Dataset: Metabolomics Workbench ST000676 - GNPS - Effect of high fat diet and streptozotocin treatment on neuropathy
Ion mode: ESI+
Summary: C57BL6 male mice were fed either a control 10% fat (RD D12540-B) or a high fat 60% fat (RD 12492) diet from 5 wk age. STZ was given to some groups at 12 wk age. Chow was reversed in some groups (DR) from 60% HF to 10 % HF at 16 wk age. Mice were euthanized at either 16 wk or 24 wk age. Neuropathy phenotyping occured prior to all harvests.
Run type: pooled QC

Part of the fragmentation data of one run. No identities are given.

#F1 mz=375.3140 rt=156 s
SMALL, below 5% | 119.0714, 101.0572, 81.0728, 95.0825, 83.0507, 83.0893, 71.0844, 211.0658
MEDIUM, 5-20% | 315.2265
LARGE, above 20% of base peak | 357.2988

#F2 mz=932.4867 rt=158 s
SMALL, below 5% | 279.1571, 525.1757
MEDIUM, 5-20% | 932.4782, 581.2429
LARGE, above 20% of base peak | 637.3048, 654.3325

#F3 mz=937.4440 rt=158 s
SMALL, below 5% | 583.3900, 654.3354, 638.3035, 584.3881, 655.3421
MEDIUM, 5-20% | 637.3106
LARGE, above 20% of base peak | 659.2880, 937.4440, 301.1403

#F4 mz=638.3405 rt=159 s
SMALL, below 5% | 338.0254, 469.1192, 636.2794
MEDIUM, 5-20% | 581.2419, 525.1805, 621.3108, 337.0238, 394.0881, 393.0850, 470.1200
LARGE, above 20% of base peak | 582.2463, 526.1832

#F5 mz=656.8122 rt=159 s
SMALL, below 5% | 526.1833, 648.2980, 528.1896, 337.0212, 393.0863, 395.0927
MEDIUM, 5-20% | 654.3351, 584.2532, 582.2459, 638.3077, 527.1841, 525.1829
LARGE, above 20% of base peak | 639.3115, 637.3050, 640.3138, 583.2482, 656.8096, 581.2415

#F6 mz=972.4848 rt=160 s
SMALL, below 5% | 582.2426, 525.1812
MEDIUM, 5-20% | 581.2430, 655.3336
LARGE, above 20% of base peak | 637.3054, 654.3326, 972.4818, 638.3105

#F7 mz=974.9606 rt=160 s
SMALL, below 5% | 639.3087, 655.3372, 966.4537, 640.3137, 582.2466, 525.1786, 966.9481, 656.3324, 641.3145
MEDIUM, 5-20% | 660.2899, 581.2388
LARGE, above 20% of base peak | 637.3055, 974.9612, 659.2877, 654.3325, 638.3098

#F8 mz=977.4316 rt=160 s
SMALL, below 5% | 638.3115, 639.3103, 661.3018, 659.7913, 637.3068
MEDIUM, 5-20% | 660.2920
LARGE, above 20% of base peak | 659.2870, 977.4376

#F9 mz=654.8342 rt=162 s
SMALL, below 5% | 469.1188, 654.8315, 394.0920, 470.1234, 338.0280
MEDIUM, 5-20% | 525.1824, 526.1857, 393.0874, 337.0247
LARGE, above 20% of base peak | 638.3116, 637.3076, 581.2450, 582.2490

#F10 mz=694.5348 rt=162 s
SMALL, below 5% | 656.2756, 677.3977, 677.5162, 634.4551, 407.2542, 638.3176, 253.2530, 577.6933, 525.1771
MEDIUM, 5-20% | 637.3092, 686.2927, 581.2451
LARGE, above 20% of base peak | 579.5364, 694.5417

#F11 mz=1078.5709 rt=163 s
SMALL, below 5% | 119.0847, 411.1818, 307.1156, 263.1295
MEDIUM, 5-20% | 548.3014, 397.2011
LARGE, above 20% of base peak | 531.2759, 1078.5743

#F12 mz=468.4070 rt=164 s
SMALL, below 5% | 305.2510, 451.1721, 285.2558, 387.3538, 133.0973, 451.4120, 279.2383, 395.1351
MEDIUM, 5-20% | 397.3411, 391.3578, 293.2321, 283.1682, 307.2727
LARGE, above 20% of base peak | 433.3679, 415.3569, 468.4030, 451.3738, 405.3736

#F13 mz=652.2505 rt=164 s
SMALL, below 5% | 637.3248, 570.2266, 579.2238, 599.4788, 650.4451, 634.3549, 592.3766, 643.3284, 592.4539, 581.2394, 511.3624
MEDIUM, 5-20% | 184.0731
LARGE, above 20% of base peak | 635.2868

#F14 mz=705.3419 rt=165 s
SMALL, below 5% | 645.3023, 645.3574, 219.1733, 184.0688, 703.1248, 688.3862, 688.5047, 645.4272, 687.4182, 659.2740, 659.2925, 645.3813, 175.1295, 620.4930, 219.1606
MEDIUM, 5-20% | 69.0458
LARGE, above 20% of base peak | 705.3419

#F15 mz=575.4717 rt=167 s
SMALL, below 5% | 531.2663, 433.1557, 461.3675, 531.2887, 377.0920, 521.4404, 515.3495
MEDIUM, 5-20% | 205.0847, 206.0888, 403.3578, 539.4472, 150.0252, 389.3391
LARGE, above 20% of base peak | 575.4684, 557.4569, 279.1598, 280.1632, 149.0223

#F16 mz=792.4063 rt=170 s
SMALL, below 5% | 119.0851, 623.2989, 261.1132, 133.0648, 353.1731, 373.1601, 581.2886, 655.2838, 553.2568, 371.1400, 235.1471, 625.3282
MEDIUM, 5-20% | 177.0903, 507.2411, 447.2205
LARGE, above 20% of base peak | 792.4116, 775.3867, 641.3146

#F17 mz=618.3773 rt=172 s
SMALL, below 5% | 337.2339, 397.1967, 411.1770, 88.0759, 119.0867, 338.2305, 338.2451, 263.1281, 339.2459, 382.1838, 340.2487, 601.4631, 307.1155, 337.2541, 560.3890
MEDIUM, 5-20% | 531.2785
LARGE, above 20% of base peak | 618.3740, 88.1128

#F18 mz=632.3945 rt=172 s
SMALL, below 5% | 531.2794, 119.0868, 435.1662, 101.1081, 533.2923, 100.1131, 469.3701, 614.1472, 572.2736, 531.2652, 397.2034, 615.4368, 596.4125, 533.3132
MEDIUM, 5-20% | 532.2805, 533.2719
LARGE, above 20% of base peak | 632.3941, 102.1282

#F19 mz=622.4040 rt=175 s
SMALL, below 5% | 620.4207, 341.2523, 327.0752, 344.1065, 339.2490
MEDIUM, 5-20% | 184.0726
LARGE, above 20% of base peak | 622.4067

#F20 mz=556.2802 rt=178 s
SMALL, below 5% | 231.0789, 175.0147, 371.1008, 253.1225, 355.0716, 372.1044, 107.0490, 223.0624, 356.0687, 283.0492, 225.0598, 131.0867
MEDIUM, 5-20% | 159.0796, 556.2832, 373.1006, 483.1962, 357.0699
LARGE, above 20% of base peak | 539.2581

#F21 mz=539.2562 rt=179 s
SMALL, below 5% | 107.0480, 504.4239, 131.0849, 253.1248, 144.0578, 145.0627, 468.3968, 261.1097, 184.0720, 486.3938, 131.0515, 506.1212
MEDIUM, 5-20% | 159.0792, 483.1956, 522.4259, 175.0148, 231.0783
LARGE, above 20% of base peak | 539.2545

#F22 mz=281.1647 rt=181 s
SMALL, below 5% | 122.0326, 205.0851, 121.0303, 248.9869, 123.0325, 93.0322, 84.0788, 94.0354
MEDIUM, 5-20% | 207.0919, 206.0898
LARGE, above 20% of base peak | 151.0284, 150.0264, 149.0228, 281.1645

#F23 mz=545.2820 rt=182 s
SMALL, below 5% | 165.0295, 321.2490, 144.9462
MEDIUM, 5-20% | 183.0400, 379.1078
LARGE, above 20% of base peak | 435.1693, 545.2750, 229.0027

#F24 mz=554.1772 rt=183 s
SMALL, below 5% | 519.1417, 537.4376, 445.1253, 341.0202, 420.1788, 503.1031, 73.0488, 419.1873, 420.2004
MEDIUM, 5-20% | 281.0512, 266.9996, 537.1487, 207.0317, 297.0836
LARGE, above 20% of base peak | 371.1014, 355.0707, 554.1758, 223.0634

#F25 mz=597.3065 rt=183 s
SMALL, below 5% | 561.5095, 319.1088, 580.3708
MEDIUM, 5-20% | 544.4885, 317.2690, 561.4872, 580.4995, 579.4329, 455.1445, 59.0632, 263.2346, 280.2381, 404.3663, 245.2178
LARGE, above 20% of base peak | 597.3118, 562.4910, 579.4963, 281.2458

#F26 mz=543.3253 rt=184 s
SMALL, below 5% | 394.9150, 507.4305
MEDIUM, 5-20% | 59.0621, 526.4463, 490.4344, 508.4460, 508.3597, 462.4386, 472.4203, 245.1491, 321.2371, 129.1007, 525.4525, 472.4603, 525.4767, 265.1743, 483.3394
LARGE, above 20% of base peak | 543.3215

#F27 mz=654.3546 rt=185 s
SMALL, below 5% | 619.3008, 393.0855, 553.2564
MEDIUM, 5-20% | 525.1804
LARGE, above 20% of base peak | 637.3091, 581.2408

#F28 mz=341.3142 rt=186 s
SMALL, below 5% | 85.0654, 152.0651, 165.0797, 229.0417, 88.1124, 291.1931, 296.2935, 99.0046, 165.0658, 301.1753, 265.0614, 263.2377, 240.1404
MEDIUM, 5-20% | 323.2237
LARGE, above 20% of base peak | 301.1402, 341.3155, 59.0619

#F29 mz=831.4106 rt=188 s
SMALL, below 5% | 184.0703, 532.2701, 813.5485, 813.5771, 551.4935, 771.4186, 800.3350, 787.2880, 771.3595
MEDIUM, 5-20% | 301.1376
LARGE, above 20% of base peak | 553.2566, 831.4072

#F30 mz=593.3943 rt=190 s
SMALL, below 5% | 339.2548, 388.3672, 251.0439, 476.3830, 403.3600, 575.4991
MEDIUM, 5-20% | 540.4525, 575.4716, 307.1057, 280.2375, 279.2307, 59.0629, 522.4385
LARGE, above 20% of base peak | 576.4702, 558.4601, 363.1732, 419.2338, 475.3010

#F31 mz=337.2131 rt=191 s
SMALL, below 5% | 279.1021, 279.0795, 216.9501, 254.0867
LARGE, above 20% of base peak | 59.0623, 337.2118

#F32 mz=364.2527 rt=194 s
SMALL, below 5% | 328.2910, 254.2535, 253.2510, 57.0719, 346.3128, 322.2032, 328.3064, 346.2958, 71.0870, 327.3075, 329.2494
MEDIUM, 5-20% | 364.2529, 255.2559, 341.2367, 327.2887
LARGE, above 20% of base peak | 323.2261, 329.2929, 347.3053

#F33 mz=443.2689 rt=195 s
SMALL, below 5% | 341.2376, 324.2285, 327.2224, 385.3121, 353.2401, 402.2430, 98.9775
LARGE, above 20% of base peak | 443.2650, 323.2260, 309.2107, 383.2485

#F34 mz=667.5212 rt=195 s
SMALL, below 5% | 383.2497, 665.4105, 341.2341, 327.2224
MEDIUM, 5-20% | 309.2107, 607.4998, 323.2277
LARGE, above 20% of base peak | 667.5209

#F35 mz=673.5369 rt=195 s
SMALL, below 5% | 613.5021
MEDIUM, 5-20% | 367.2831, 389.2651
LARGE, above 20% of base peak | 329.2430, 673.5380

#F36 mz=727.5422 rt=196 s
SMALL, below 5% | 607.4990, 323.2242, 668.5345, 668.3970
MEDIUM, 5-20% | 727.5396, 309.2115, 383.2505
LARGE, above 20% of base peak | 667.5203, 443.2681

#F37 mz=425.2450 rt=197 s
SMALL, below 5% | 383.2593, 342.2374, 390.3487, 365.2487, 158.9756, 402.2624, 407.3739, 384.2175, 160.9897, 187.0056, 365.2190
MEDIUM, 5-20% | 384.2475, 425.2413, 343.1935, 367.2788, 80.9486
LARGE, above 20% of base peak | 324.2279, 323.2262

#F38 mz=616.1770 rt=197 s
SMALL, below 5% | 281.2478, 581.5035, 599.5296, 282.2490, 318.2713, 317.2646, 263.2348, 283.2522, 299.2540, 598.4579, 301.2636, 557.1932, 614.2230, 498.2818, 599.5049, 300.2618
MEDIUM, 5-20% | 557.1636
LARGE, above 20% of base peak | 616.1761

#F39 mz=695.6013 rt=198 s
SMALL, below 5% | 350.3033, 635.5079, 635.3572, 59.0636, 408.2686, 329.2440
MEDIUM, 5-20% | 635.4724
LARGE, above 20% of base peak | 351.3082, 695.5963, 580.5341

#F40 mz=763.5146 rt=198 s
SMALL, below 5% | 690.4540, 690.4717, 475.2940, 722.4554, 419.2237, 485.3830, 704.4954, 184.0746, 383.2539, 653.5352, 703.4576, 401.2736
MEDIUM, 5-20% | 727.5460, 309.2094, 705.4858, 635.4846, 653.5023
LARGE, above 20% of base peak | 763.5229

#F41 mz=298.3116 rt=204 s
SMALL, below 5% | 207.0895, 130.9394, 187.0003, 206.0876, 281.1530, 144.1448, 57.0701, 84.0843, 98.9789, 130.1210, 196.9606
MEDIUM, 5-20% | 150.0266, 151.0271, 256.2651, 149.0214, 281.1724, 256.9673
LARGE, above 20% of base peak | 298.3109

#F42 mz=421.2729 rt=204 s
SMALL, below 5% | 143.1516, 231.0157, 101.0578
MEDIUM, 5-20% | 386.3193, 403.3535, 403.3710, 113.0004, 143.1246, 300.9902, 380.2514, 59.0616, 326.0409, 143.1119
LARGE, above 20% of base peak | 421.2708, 386.3322, 169.0228, 404.3515, 361.1521

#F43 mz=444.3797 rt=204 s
MEDIUM, 5-20% | 310.2086, 427.3530, 323.2195, 135.1147, 133.1027, 427.3678, 327.2245
LARGE, above 20% of base peak | 59.0618, 324.2275, 409.3532, 363.3656, 381.3705, 74.0989, 427.3850, 209.1879, 409.3825, 301.1408, 409.3716

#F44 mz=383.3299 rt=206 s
SMALL, below 5% | 366.3403, 88.1141, 104.9899, 365.3290, 81.0718, 365.2922, 324.2292, 135.1136, 157.1038, 301.1815, 149.1364, 324.1505, 296.2880, 163.1488, 225.1678
MEDIUM, 5-20% | 323.2272
LARGE, above 20% of base peak | 383.3312, 301.1401

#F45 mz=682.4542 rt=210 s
SMALL, below 5% | 622.1778, 397.2000, 665.5457, 531.3115, 119.0835, 235.1477, 441.1932, 279.1188, 369.3595, 665.4151
MEDIUM, 5-20% | 637.3381, 133.0647, 59.0629, 237.1625, 411.1722
LARGE, above 20% of base peak | 682.4525, 665.3464, 531.2701

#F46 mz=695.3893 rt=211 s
SMALL, below 5% | 635.4540, 579.5379, 637.3417, 635.3778, 635.4202, 593.1984, 414.2688, 408.2646
MEDIUM, 5-20% | 583.1105, 59.0618
LARGE, above 20% of base peak | 580.5383

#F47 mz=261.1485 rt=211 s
MEDIUM, 5-20% | 244.1577, 169.1191, 201.0512, 159.0225
LARGE, above 20% of base peak | 98.9760, 159.9984, 141.0048, 160.0431, 200.0268, 158.9967, 140.0067

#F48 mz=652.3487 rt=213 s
SMALL, below 5% | 261.1082, 635.3860, 635.5012, 635.2930, 620.4766, 635.3629, 433.1385, 590.2429, 568.4712, 553.4554, 262.1126, 261.1226, 650.3365, 635.4460, 608.1300, 592.3657
MEDIUM, 5-20% | 88.1128
LARGE, above 20% of base peak | 652.3531

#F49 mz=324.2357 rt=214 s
SMALL, below 5% | 123.1154, 149.0218, 279.1627, 69.0702, 205.0813, 186.0931, 95.0839, 109.0997, 179.1754, 83.0850, 307.2221, 81.0720
MEDIUM, 5-20% | 112.0750, 146.0622
LARGE, above 20% of base peak | 324.2332

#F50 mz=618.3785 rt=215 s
SMALL, below 5% | 340.3397, 559.1652, 531.2728, 339.3434, 562.2751, 506.1794, 455.3526, 583.4738, 616.4882, 601.4872, 558.3796
MEDIUM, 5-20% | 88.1123
LARGE, above 20% of base peak | 618.3763

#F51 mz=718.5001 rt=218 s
SMALL, below 5% | 557.1638, 617.1965, 617.1740, 658.3751, 658.4391, 656.8273, 500.2709, 615.2371
MEDIUM, 5-20% | 184.0728
LARGE, above 20% of base peak | 718.5023, 616.1774

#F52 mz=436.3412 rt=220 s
SMALL, below 5% | 395.1021, 261.0427, 167.0333, 419.3195, 401.3445, 279.1562, 419.2536, 217.0583, 418.3730, 261.1540, 113.1325, 376.2553, 279.0552
MEDIUM, 5-20% | 377.1278, 419.3728
LARGE, above 20% of base peak | 436.3445, 391.2857, 149.0231

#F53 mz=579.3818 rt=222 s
SMALL, below 5% | 543.4766, 59.0626
MEDIUM, 5-20% | 579.3818, 561.4858
LARGE, above 20% of base peak | 301.1413

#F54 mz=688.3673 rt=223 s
SMALL, below 5% | 279.1586, 280.1611, 411.2059, 483.1841, 150.0268, 281.1660
MEDIUM, 5-20% | 391.2837, 392.2882, 549.2697, 393.2906, 149.0228, 511.2498, 285.1716, 105.0697
LARGE, above 20% of base peak | 688.3713, 671.3454, 551.2860, 431.2286

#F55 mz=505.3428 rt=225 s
SMALL, below 5% | 392.2913, 488.2840, 115.0850, 338.2155, 423.3425, 487.4131, 428.3622, 149.0235, 449.1382, 487.3926, 188.1488, 469.4138, 133.0668, 470.3433
MEDIUM, 5-20% | 59.0625, 429.3659, 447.3819
LARGE, above 20% of base peak | 505.3396

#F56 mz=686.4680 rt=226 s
SMALL, below 5% | 408.3106, 261.1499, 113.1332, 296.1879
MEDIUM, 5-20% | 686.4644, 205.0854, 167.0332
LARGE, above 20% of base peak | 391.2840, 279.1582, 149.0223

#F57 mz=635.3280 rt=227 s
SMALL, below 5% | 219.1727, 361.0973, 163.1107, 279.1140, 271.2055, 335.1776, 223.0487, 241.1952, 417.1573, 411.0738, 215.1447, 305.0334, 297.1262
MEDIUM, 5-20% | 523.2002, 467.1371
LARGE, above 20% of base peak | 635.3269, 579.2650

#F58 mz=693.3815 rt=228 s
SMALL, below 5% | 302.1434, 301.1407, 59.0622, 303.1471
MEDIUM, 5-20% | 414.2703, 415.2729, 413.2663
LARGE, above 20% of base peak | 693.3797

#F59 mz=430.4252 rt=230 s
SMALL, below 5% | 279.2692, 377.3429, 185.1498, 283.2730, 263.2394, 269.2383, 413.3901, 135.1178, 227.2087, 253.2148, 149.1340, 237.2172, 211.2059
MEDIUM, 5-20% | 413.3690, 359.3679, 281.2477
LARGE, above 20% of base peak | 395.3902, 377.3762

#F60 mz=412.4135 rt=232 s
SMALL, below 5% | 127.1146, 109.0992, 69.0704, 123.1130, 151.1453, 377.3856, 348.3257, 137.1309, 151.0279, 102.1212, 97.0983, 355.2282, 189.0152, 111.1188, 275.2786
MEDIUM, 5-20% | 412.4172, 356.2338
LARGE, above 20% of base peak | 395.3889

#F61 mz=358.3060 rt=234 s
SMALL, below 5% | 229.0417, 342.1009, 281.2456, 88.1128, 341.2124, 128.9552, 152.0606, 247.0486, 270.0043, 177.1271, 228.0931, 341.2396, 165.0688, 91.0542
MEDIUM, 5-20% | 256.9639, 341.3085
LARGE, above 20% of base peak | 341.0931, 358.3090

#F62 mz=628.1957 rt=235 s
SMALL, below 5% | 241.0749, 389.1119, 73.0482, 149.0449, 147.0653
MEDIUM, 5-20% | 281.0520, 341.0191, 267.0005, 429.0901, 593.1589, 297.0831, 611.1717, 207.0312
LARGE, above 20% of base peak | 371.1024, 628.1979, 355.0711, 445.1204, 223.0631

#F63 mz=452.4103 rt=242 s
SMALL, below 5% | 174.1476, 347.2969, 317.1917, 121.1014, 185.1140, 59.0604, 263.2376, 175.1582, 245.2368, 435.3420, 213.1727, 133.1016, 95.0865, 391.2850
MEDIUM, 5-20% | 399.3572, 337.2732
LARGE, above 20% of base peak | 417.3726, 435.3804

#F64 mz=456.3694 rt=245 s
SMALL, below 5% | 414.2661, 343.3026, 421.3547, 111.1200
MEDIUM, 5-20% | 315.3050, 361.3091, 421.3357, 379.3219, 395.3517, 335.3315, 127.0761, 317.3198, 377.3377
LARGE, above 20% of base peak | 439.3427, 456.3709, 415.2755, 351.3286, 333.3161

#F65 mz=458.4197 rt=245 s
SMALL, below 5% | 334.8614, 207.0963, 423.2924, 398.2894, 121.0668, 317.3101
MEDIUM, 5-20% | 353.3302, 398.3047, 301.1369, 441.3670, 153.0172, 363.3125, 423.3673, 315.1918
LARGE, above 20% of base peak | 88.1118, 458.4158, 441.3442, 423.3250

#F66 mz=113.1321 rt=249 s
MEDIUM, 5-20% | 69.0707
LARGE, above 20% of base peak | 79.0505

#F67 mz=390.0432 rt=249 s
MEDIUM, 5-20% | 149.0208, 326.3014, 309.2868, 177.1065, 348.9825, 263.2349, 130.0550, 129.0572, 277.2574, 355.2992, 349.3260, 372.3118
LARGE, above 20% of base peak | 373.3270, 311.2915, 355.2784, 341.3072, 355.3206, 355.2433

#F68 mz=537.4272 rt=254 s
SMALL, below 5% | 477.3300, 479.3726, 519.4968, 417.2788, 337.1916, 282.0459, 520.4138, 433.2968, 281.0550, 477.4021, 504.1023, 520.4324, 386.2968, 474.4355, 361.0930, 520.4678
MEDIUM, 5-20% | 59.0617
LARGE, above 20% of base peak | 537.4266

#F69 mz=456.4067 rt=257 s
SMALL, below 5% | 421.3192, 439.3312, 155.1078, 253.2506, 355.2598, 396.3361, 81.0697, 161.1230, 301.1456
MEDIUM, 5-20% | 263.2346, 245.2222, 421.3810
LARGE, above 20% of base peak | 415.2727, 281.2462, 439.3760, 456.4008, 414.2676, 299.2570

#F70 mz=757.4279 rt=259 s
MEDIUM, 5-20% | 653.3740, 185.0818, 367.1744, 739.4753, 697.4139, 413.2536, 739.5247, 739.5401, 598.4855, 697.1934, 697.4729, 675.3278, 653.1973, 479.3576
LARGE, above 20% of base peak | 184.0739, 367.2428, 413.2743, 59.0626

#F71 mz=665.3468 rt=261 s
SMALL, below 5% | 413.2013, 249.1310, 251.1465, 605.4529, 88.1130, 531.2765
MEDIUM, 5-20% | 119.0850, 133.0647, 279.1253, 411.1832, 441.1921, 603.4412, 545.2469, 429.1909, 307.1181, 235.1480
LARGE, above 20% of base peak | 665.3478, 237.1632

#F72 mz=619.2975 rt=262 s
SMALL, below 5% | 533.2174, 339.2520, 117.0092, 563.2228, 563.2449, 417.2224, 413.2701, 361.1424, 559.3939, 147.0223, 59.0635, 477.1643
MEDIUM, 5-20% | 589.2832
LARGE, above 20% of base peak | 619.2949

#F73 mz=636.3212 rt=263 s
SMALL, below 5% | 563.2336, 117.0090
MEDIUM, 5-20% | 636.3238, 589.2856
LARGE, above 20% of base peak | 619.2939

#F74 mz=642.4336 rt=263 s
SMALL, below 5% | 252.1423, 447.4202, 607.4781, 604.4606, 309.2400
MEDIUM, 5-20% | 211.2074, 119.0850, 625.4686, 607.4331, 453.3517, 604.4381, 295.2292, 251.1113
LARGE, above 20% of base peak | 625.4075, 491.3408, 642.4257, 357.2620, 473.3298
